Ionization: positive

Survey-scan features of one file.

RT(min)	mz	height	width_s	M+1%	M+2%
12.02	145.958	1.6e1	4	-	-
12.02	533.389	3.0e0	4	-	-
12.03	117.958	1.4e1	6	-	-
12.03	100.009	1.4e1	7	-	-
12.03	159.957	5.1e0	3	-	-
12.03	112.949	4.1e0	4	-	-
12.04	138.973	1.1e1	5	-	-
12.04	350.307	1.0e1	3	-	-
12.05	424.363	2.3e1	11	-	-
12.05	446.321	6.1e0	4	-	-
12.05	573.448	5.1e0	6	-	-
12.05	207.018	3.0e0	3	-	-
12.06	125.972	6.8e0	4	-	-
12.06	101.515	6.1e0	4	-	-
12.07	489.260	3.0e1	6	-	-
12.08	350.327	8.5e0	4	-	-
12.08	140.955	1.0e1	9	-	-
12.08	244.890	5.1e0	6	-	-
12.08	529.235	4.1e0	3	-	-
12.09	165.985	1.9e1	7	-	-
12.09	145.951	1.7e1	4	-	-
12.09	371.286	1.6e1	4	-	-
12.09	101.009	7.1e0	7	-	-
12.09	124.953	3.0e0	3	-	-
12.11	651.225	5.1e0	3	-	-
12.12	380.338	2.5e1	2	-	-
12.12	337.283	9.5e0	5	-	-
12.13	108.957	3.0e0	5	-	-
12.13	112.963	9.1e0	4	-	-
12.14	371.278	1.8e1	6	-	-
12.14	147.970	6.1e0	5	-	-
12.15	522.360	3.8e1	13	-	-
12.15	128.954	2.3e1	17	-	-
12.15	117.963	1.4e1	5	-	-
12.15	101.507	7.1e0	4	-	-
12.15	309.240	3.0e0	3	-	-
12.16	101.068	1.2e1	5	-	-
12.16	126.973	5.0e0	4	-	-
12.16	547.389	4.1e0	4	-	-
12.16	458.332	4.1e0	3	-	-
12.16	160.979	3.0e0	3	-	-
12.17	155.968	5.1e0	5	-	-
12.18	111.520	3.4e1	45	-	-
12.18	274.868	9.1e0	3	-	-
12.19	357.264	2.7e1	9	-	-
12.19	440.349	2.2e1	4	-	-
12.19	313.911	1.1e1	6	-	-
12.19	423.336	1.0e1	5	-	-
12.19	102.505	7.1e0	5	-	-
12.19	410.348	2.4e1	5	-	-
12.19	199.992	3.4e0	4	-	-
12.20	357.275	3.1e1	5	-	-
12.20	313.245	2.1e1	5	-	-
12.20	113.013	1.8e1	4	-	-
12.20	579.301	1.7e1	4	-	-
12.21	130.966	1.6e1	5	-	-
12.22	223.997	1.4e1	4	-	-
12.22	159.971	9.1e0	3	-	-
12.22	523.352	8.1e0	4	-	-
12.22	598.299	4.1e0	6	-	-
12.23	366.330	2.9e1	4	-	-
12.23	396.336	2.4e1	4	-	-
12.24	140.993	2.8e1	3	-	-
12.24	154.971	2.0e1	4	-	-
12.24	437.345	6.1e0	5	-	-
12.24	102.510	3.0e0	5	-	-
12.25	128.951	1.8e1	6	-	-
12.25	433.234	1.6e1	7	-	-
12.25	112.969	1.3e1	4	-	-
12.25	114.016	8.6e0	8	-	-
12.25	260.895	5.1e0	4	-	-
12.26	243.885	1.6e1	4	-	-
12.27	165.989	1.8e1	6	-	-
12.27	455.279	9.0e0	5	-	-
12.27	416.212	3.0e0	5	-	-
12.28	145.953	1.8e1	6	-	-
12.28	101.008	8.0e0	4	-	-
12.29	579.294	2.0e1	4	-	-
12.30	100.958	7.1e0	10	-	-
12.30	130.004	5.6e0	4	-	-
12.30	102.510	3.0e0	5	-	-
12.31	497.339	3.2e1	6	-	-
12.31	580.319	5.1e0	6	-	-
12.32	417.255	6.1e0	3	-	-
12.32	114.977	6.1e0	6	-	-
12.32	380.318	4.2e0	4	-	-
12.33	143.961	3.3e1	3	-	-
12.33	195.984	5.5e0	4	-	-
12.34	145.958	1.9e1	4	-	-
12.34	459.353	8.1e0	3	-	-
12.34	101.508	7.1e0	2	-	-
12.34	108.026	3.0e0	6	-	-
12.35	241.889	2.0e1	9	-	-
12.35	124.956	7.1e0	4	-	-
12.35	184.986	4.1e1	3	-	-
12.35	335.264	1.8e1	5	-	-
12.35	513.301	5.1e0	6	-	-
12.36	101.070	1.8e1	9	-	-
12.37	140.957	1.3e1	3	-	-
12.37	144.990	9.1e0	5	-	-
12.37	101.961	4.1e0	2	-	-
12.38	117.962	1.3e1	10	-	-
12.38	102.128	4.1e0	4	-	-
12.39	156.991	1.0e1	6	-	-
12.39	282.911	6.1e0	5	-	-
12.39	116.961	4.1e0	3	-	-
12.40	112.518	2.5e1	4	-	-
12.40	523.367	2.1e1	6	-	-
12.40	144.982	1.5e1	6	-	-
12.40	100.954	7.1e0	5	-	-
12.40	303.891	6.1e0	3	-	-
12.41	265.870	6.1e0	4	-	-
12.41	114.074	3.0e0	4	-	-
12.41	141.000	2.6e1	5	-	-
12.42	109.103	3.0e0	8	-	-
12.43	112.973	9.1e0	3	-	-
12.44	137.964	8.1e0	6	-	-
12.44	182.193	4.1e0	5	-	-
12.44	406.811	3.0e0	4	-	-
12.45	140.949	9.4e0	4	-	-
12.45	110.523	6.1e0	5	-	-
12.45	285.914	4.1e0	3	-	-
12.46	142.991	1.5e1	7	-	-
12.46	102.511	4.1e0	5	-	-
12.46	188.985	4.1e0	6	-	-
12.46	111.521	3.5e1	16	-	-
12.46	165.987	1.9e1	4	-	-
12.46	243.887	1.8e1	12	17	-
12.46	100.959	8.6e0	3	-	-
12.46	272.876	7.1e0	4	-	-
12.47	433.232	1.0e1	3	-	-
12.48	223.993	2.0e1	10	-	-
12.49	144.989	1.1e1	3	-	-
12.49	116.972	5.1e0	3	-	-
12.50	149.026	2.7e1	6	-	-
12.50	101.074	8.1e0	5	-	-
12.50	561.392	7.1e0	8	-	-
12.50	108.963	5.1e0	3	-	-
12.51	335.266	1.1e1	5	-	-
12.51	224.986	5.1e0	8	-	-
12.51	337.302	4.1e0	4	-	-
12.52	101.507	9.1e0	5	-	-
12.53	155.981	4.1e0	3	-	-
12.53	166.987	4.1e0	4	-	-
12.54	522.355	4.0e1	3	-	-
12.54	114.073	4.1e0	4	-	-
12.55	241.885	2.4e1	12	-	-
12.55	243.883	1.7e1	4	-	-
12.56	340.360	2.7e1	4	-	-
12.56	113.515	5.0e0	6	-	-
12.56	236.161	4.1e0	5	-	-
12.57	109.027	4.1e0	7	-	-
12.57	279.159	9.7e0	6	-	-
12.57	110.895	4.7e0	3	-	-
12.57	561.345	4.1e0	4	-	-
12.58	143.957	3.9e1	4	-	-
12.58	512.427	1.2e1	5	-	-
12.58	242.895	7.1e0	6	-	-
12.59	517.370	1.0e1	9	-	-
12.59	102.123	7.1e0	4	-	-
12.59	282.232	3.0e0	5	-	-
12.60	480.320	1.0e1	3	-	-
12.60	295.889	5.1e0	7	-	-
12.60	420.794	4.1e0	4	-	-
12.60	496.412	3.0e0	5	-	-
12.61	100.011	1.6e1	14	-	-
12.61	101.069	1.3e1	9	-	-
12.62	142.989	1.6e1	5	-	-
12.62	391.810	6.1e0	4	-	-
12.62	113.018	2.4e1	17	-	-
12.62	154.967	1.8e1	6	-	-
12.62	124.957	8.5e0	8	-	-
12.63	113.964	3.3e1	6	-	-
12.63	258.879	6.1e0	6	-	-
12.63	110.524	4.1e0	3	-	-
12.63	151.984	3.0e0	4	-	-
12.64	141.963	3.8e1	3	-	-
12.64	182.968	3.2e1	7	-	-
12.64	115.967	2.9e1	19	-	-
12.64	102.508	5.8e0	6	-	-
12.65	337.279	3.8e1	4	-	-
12.65	101.508	1.1e1	15	-	-
12.65	424.371	8.1e0	4	-	-
12.65	531.272	7.1e0	4	-	-
12.65	178.985	6.1e0	6	-	-
12.65	561.392	5.1e0	3	-	-
12.66	140.995	2.6e1	4	-	-
12.66	137.964	1.1e1	4	-	-
12.66	291.907	3.0e0	4	-	-
12.67	110.019	3.6e1	73	-	-
12.68	282.909	7.1e0	6	-	-
12.68	163.990	6.1e0	4	-	-
12.68	187.995	4.9e0	4	-	-
12.68	526.441	4.1e0	5	-	-
12.69	130.969	1.3e1	13	-	-
12.69	140.951	1.1e1	5	-	-
12.69	335.262	9.4e0	5	-	-
12.69	205.087	7.1e0	5	-	-
12.70	111.786	5.1e0	7	-	-
12.71	112.519	2.6e1	15	-	-
12.71	108.964	6.1e0	5	-	-
12.71	471.271	4.1e0	4	-	-
12.72	313.911	1.2e1	4	-	-
12.73	145.960	2.4e1	9	-	-
12.73	100.015	1.4e1	7	-	-
12.73	301.150	9.1e0	4	-	-
12.73	518.368	3.0e0	4	-	-
12.73	100.959	7.1e0	13	-	-
12.73	342.904	5.1e0	4	-	-
12.74	112.965	7.5e0	4	-	-
12.74	146.988	7.1e0	2	-	-
12.77	156.987	1.4e1	6	-	-
12.77	436.349	3.0e0	4	-	-
12.78	165.990	1.6e1	6	-	-
12.78	140.957	1.3e1	4	-	-
12.78	161.979	5.7e0	6	-	-
12.79	101.072	1.9e1	4	-	-
12.79	313.899	7.1e0	4	-	-
12.79	581.661	3.0e0	4	-	-
12.81	195.993	7.1e0	5	-	-
12.81	124.965	5.1e0	5	-	-
12.81	300.978	4.1e0	4	-	-
12.82	159.971	7.1e0	4	-	-
12.82	102.508	5.1e0	8	-	-
12.82	102.128	5.1e0	6	-	-
12.83	113.963	3.5e1	9	-	-
12.83	143.000	1.2e1	3	-	-
12.83	468.391	9.1e0	3	-	-
12.84	125.972	1.0e1	8	-	-
12.84	108.963	1.0e1	4	-	-
12.84	169.975	6.1e0	3	-	-
12.84	157.086	5.1e0	5	-	-
12.84	102.035	3.0e0	5	-	-
12.84	429.318	1.9e1	7	-	-
12.84	117.961	1.1e1	7	-	-
12.85	101.011	1.2e1	6	-	-
12.85	112.963	8.1e0	5	-	-
12.85	108.025	5.1e0	3	-	-
12.86	301.156	4.1e0	3	-	-
12.86	231.952	4.1e0	6	-	-
12.87	145.952	1.9e1	3	-	-
12.88	153.977	4.1e0	5	-	-
12.89	165.986	1.6e1	6	-	-
12.89	188.994	4.1e0	5	-	-
12.90	468.401	1.1e1	4	-	-
12.90	678.470	4.1e0	4	-	-
12.90	337.280	3.3e1	6	-	-
12.90	113.967	2.5e1	10	-	-
12.90	149.025	1.4e1	5	-	-
12.91	138.976	1.0e1	4	-	-
12.91	108.518	3.0e0	7	-	-
12.92	111.981	1.1e1	8	-	-
12.92	109.523	4.1e0	5	-	-
12.92	127.978	4.1e0	4	-	-
12.93	141.958	3.7e1	12	-	-
12.93	128.953	1.6e1	7	-	-
12.93	130.964	9.5e0	4	-	-
12.93	178.988	8.6e0	5	-	-
12.93	282.226	3.0e0	6	-	-
12.94	160.986	5.1e0	6	-	-
12.95	182.971	3.6e1	7	-	-
12.96	100.014	1.9e1	26	-	-
12.96	102.130	8.1e0	3	-	-
12.96	101.965	6.1e0	3	-	-
12.97	101.073	1.5e1	7	-	-
12.98	141.986	3.1e1	5	-	-
12.98	114.016	1.0e1	4	-	-
12.98	273.167	4.3e0	3	-	-
12.98	446.727	3.0e0	5	-	-
12.99	284.915	1.4e1	3	-	-
13.00	114.967	6.1e0	3	-	-
13.01	130.972	1.1e1	5	-	-
13.01	112.959	9.6e0	4	-	-
13.01	109.020	3.0e0	4	-	-
13.01	112.518	2.9e1	33	-	-
13.01	145.954	2.0e1	5	-	-
13.01	101.009	1.3e1	5	-	-
13.01	424.366	6.1e0	3	-	-
13.02	223.990	2.5e1	14	-	-
13.02	215.895	4.1e0	5	-	-
13.03	158.006	9.1e0	4	-	-
13.03	570.442	4.1e0	4	-	-
13.03	678.465	3.3e0	4	-	-
13.04	115.968	2.7e1	3	-	-
13.04	138.987	1.2e1	5	-	-
13.04	153.124	3.0e0	4	-	-
13.05	114.069	6.1e0	4	-	-
13.05	114.974	5.1e0	6	-	-
13.05	890.582	5.1e0	6	-	-
13.06	140.952	1.6e1	3	-	-
13.06	171.139	3.0e0	3	-	-
13.06	111.518	3.4e1	6	-	-
13.06	108.962	5.1e0	7	-	-
13.07	142.992	1.7e1	8	-	-
13.09	354.928	7.1e0	5	-	-
13.09	185.997	6.1e0	3	-	-
13.09	394.370	4.1e0	6	-	-
13.09	155.972	4.1e0	3	-	-
13.11	113.966	3.0e1	5	-	-
13.11	245.882	1.2e1	4	-	-
13.11	140.957	1.0e1	5	-	-
13.12	110.519	5.1e0	3	-	-
13.12	395.073	3.0e0	6	-	-
13.12	160.976	4.1e0	3	-	-
13.14	417.229	2.1e1	4	-	-
13.15	433.223	5.1e0	4	-	-
13.16	115.966	2.8e1	28	-	-
13.16	244.878	7.6e0	4	-	-
13.16	195.984	7.1e0	5	-	-
13.17	128.952	1.5e1	5	-	-
13.17	102.133	8.1e0	9	-	-
13.17	243.889	3.8e1	7	-	-
13.17	141.001	2.9e1	5	-	-
13.17	154.965	1.5e1	10	-	-
13.18	101.071	1.6e1	4	-	-
13.18	313.900	1.2e1	5	-	-
13.19	114.083	4.1e0	3	-	-
13.20	158.966	3.6e1	4	-	-
13.20	101.509	1.1e1	12	-	-
13.20	179.007	3.6e0	4	-	-
13.21	100.955	9.1e0	4	-	-
13.21	101.013	7.1e0	5	-	-
13.22	417.240	2.1e1	5	-	-
13.23	138.969	1.1e1	4	-	-
13.24	505.260	2.0e1	5	-	-
13.24	178.991	9.1e0	7	-	-
13.24	360.820	5.1e0	4	-	-
13.25	142.989	1.8e1	2	-	-
13.25	102.129	1.2e1	4	-	-
13.25	491.185	1.0e1	4	-	-
13.27	125.972	9.6e0	4	-	-
13.28	505.255	3.2e1	10	-	-
13.28	483.270	3.2e1	5	-	-
13.28	223.992	2.5e1	10	-	-
13.28	154.969	1.6e1	5	-	-
13.28	182.191	4.1e0	3	-	-
13.28	245.880	1.8e1	4	-	-
13.28	537.175	1.6e1	3	-	-
13.30	483.278	3.9e1	5	-	-
13.30	117.960	1.5e1	5	-	-
13.32	158.966	3.5e1	4	-	-
13.32	506.264	1.2e1	8	-	-
13.33	270.095	2.2e1	7	-	-
13.33	165.989	1.3e1	4	-	-
13.33	127.967	4.1e0	4	-	-
13.34	100.014	1.3e1	7	-	-
13.34	128.954	1.2e1	5	-	-
13.34	114.016	9.1e0	7	-	-
13.34	109.025	5.1e0	4	-	-
13.35	138.980	1.2e1	4	-	-
13.35	263.235	9.7e0	4	-	-
13.36	113.968	2.1e1	9	-	-
13.36	271.104	1.2e1	5	-	-
13.36	313.900	9.1e0	4	-	-
13.36	153.958	7.6e0	4	-	-
13.36	196.000	6.1e0	3	-	-
13.36	114.072	5.1e0	5	-	-
13.37	186.970	3.5e1	7	-	-
13.38	154.960	1.3e1	4	-	-
13.39	112.518	3.0e1	10	-	-
13.39	291.613	8.1e0	3	-	-
13.39	182.965	3.2e1	6	-	-
13.39	141.953	2.2e1	5	-	-
13.39	245.887	1.8e1	4	-	-
13.39	313.252	9.1e0	3	-	-
13.39	304.976	7.1e0	6	-	-
13.40	541.195	1.8e1	6	-	-
13.40	112.964	8.7e0	5	-	-
13.40	244.894	6.1e0	6	-	-
13.40	146.980	6.1e0	3	-	-
13.42	158.967	3.1e1	7	-	-
13.42	112.643	4.1e0	4	-	-
13.43	165.985	2.0e1	13	-	-
13.43	435.251	9.1e0	4	-	-
13.44	145.955	1.8e1	6	-	-
13.44	142.986	1.3e1	6	-	-
13.44	130.970	7.1e0	4	-	-
13.44	114.014	5.8e0	8	-	-
13.44	108.021	4.1e0	7	-	-
13.45	241.891	2.4e1	3	-	-
13.45	163.995	5.1e0	4	-	-
13.45	169.982	4.1e0	4	-	-
13.45	570.478	6.1e0	5	-	-
13.46	101.010	1.5e1	5	-	-
13.46	153.966	7.1e0	7	-	-
13.47	483.276	2.3e1	4	-	-
13.47	167.984	7.1e0	5	-	-
13.47	526.420	7.1e0	3	-	-
13.47	159.962	5.6e0	6	-	-
13.49	291.103	6.1e0	4	-	-
13.50	537.188	1.5e1	3	-	-
13.50	487.354	1.1e1	4	-	-
13.50	145.959	2.1e1	5	-	-
13.50	149.023	8.1e0	4	-	-
13.51	312.272	2.5e1	5	-	-
13.52	302.976	2.0e1	9	-	-
13.52	290.611	1.5e1	7	-	-
13.53	101.508	1.1e1	11	-	-
13.53	114.019	1.0e1	6	-	-
13.54	539.203	3.4e1	4	-	-
